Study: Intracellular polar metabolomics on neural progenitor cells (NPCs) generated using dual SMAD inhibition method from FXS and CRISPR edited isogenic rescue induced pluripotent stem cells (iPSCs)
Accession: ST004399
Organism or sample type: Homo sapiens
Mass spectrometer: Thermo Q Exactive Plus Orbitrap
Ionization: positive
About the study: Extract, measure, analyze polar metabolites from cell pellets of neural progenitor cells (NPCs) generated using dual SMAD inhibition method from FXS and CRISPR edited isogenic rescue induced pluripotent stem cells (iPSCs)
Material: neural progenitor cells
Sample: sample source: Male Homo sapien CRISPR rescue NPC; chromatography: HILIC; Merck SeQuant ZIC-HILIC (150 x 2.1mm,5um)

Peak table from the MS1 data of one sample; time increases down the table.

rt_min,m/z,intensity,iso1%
9.01,230.150,1.2e5,-
9.01,165.113,9.8e4,-
9.01,142.086,8.8e4,-
9.04,292.102,4.4e5,-
9.04,250.626,3.2e5,-
9.04,100.022,1.7e5,-
9.04,351.096,1.4e5,-
9.04,184.118,1.2e5,-
9.06,431.072,2.9e5,-
9.06,308.064,2.7e5,-
9.06,134.081,1.6e5,-
9.06,205.082,1.0e5,-
9.08,290.020,4.9e5,-
9.08,395.108,4.8e5,-
9.08,508.170,2.4e5,-
9.08,423.078,2.0e5,-
9.08,216.014,1.7e5,-
9.08,455.075,1.1e5,-
9.08,195.016,1.1e5,-
9.08,79.042,1.0e5,-
9.08,136.048,8.3e4,-
9.08,110.027,8.0e4,-
9.11,159.149,1.9e5,-
9.11,213.040,1.8e5,-
9.11,214.099,1.3e5,-
9.11,87.044,9.8e4,-
9.11,109.029,7.9e4,-
9.13,96.045,5.9e5,-
9.13,348.085,4.0e5,-
9.13,97.029,2.0e5,-
9.13,405.168,1.5e5,-
9.13,625.114,1.5e5,-
9.13,167.154,1.2e5,-
9.13,172.072,1.1e5,-
9.13,150.055,1.0e5,-
9.13,616.045,9.4e4,-
9.13,194.092,8.9e4,-
9.13,418.005,8.1e4,-
9.13,325.042,7.4e4,-
9.13,89.072,6.1e4,-
9.16,422.035,4.3e5,-
9.16,115.063,3.4e5,-
9.16,282.118,3.4e5,-
9.16,615.153,3.0e5,-
9.16,261.126,2.4e5,-
9.16,819.123,1.7e5,-
9.16,137.071,1.5e5,-
9.16,170.129,1.4e5,-
9.16,182.081,6.9e4,-
9.16,348.069,6.5e4,-
9.16,182.092,6.4e4,-
9.16,161.096,5.9e4,-
9.18,324.058,6.0e5,-
9.18,791.153,1.6e5,-
9.18,653.146,1.4e5,-
9.18,498.219,1.4e5,-
9.18,322.017,1.3e5,-
9.18,304.113,9.8e4,-
9.18,239.031,9.1e4,-
9.18,71.073,6.7e4,-
9.20,630.071,2.9e5,-
9.20,212.139,2.3e5,-
9.20,260.053,2.1e5,-
9.20,252.053,1.7e5,-
9.20,428.275,1.6e5,-
9.20,274.092,1.5e5,-
9.20,192.113,1.2e5,-
9.20,258.109,8.8e4,-
9.20,254.149,8.8e4,-
9.20,120.081,7.4e4,-
9.20,94.065,7.1e4,-
9.20,397.144,6.5e4,-
9.20,210.123,6.0e4,-
9.23,167.081,5.0e5,-
9.23,156.042,1.8e5,-
9.23,279.686,1.5e5,-
9.23,107.061,1.5e5,-
9.23,182.085,1.5e5,-
9.23,182.165,1.4e5,-
9.23,561.197,1.4e5,-
9.23,168.149,1.1e5,-
9.23,283.122,1.1e5,-
9.23,148.087,1.1e5,-
9.23,148.080,1.0e5,-
9.23,118.082,1.0e5,-
9.23,339.263,7.2e4,-
9.23,168.113,7.1e4,-
9.23,333.168,7.1e4,-
9.25,276.119,2.4e5,-
9.25,262.103,1.6e5,-
9.25,230.140,9.6e4,-
9.25,229.118,8.9e4,-
9.27,164.067,2.7e5,-
9.27,191.066,2.6e5,-
9.27,284.196,2.0e5,-
9.27,104.141,1.3e5,-
9.27,146.129,1.0e5,-
9.27,197.128,8.1e4,-
9.27,257.113,8.0e4,-
9.30,236.139,2.0e5,-
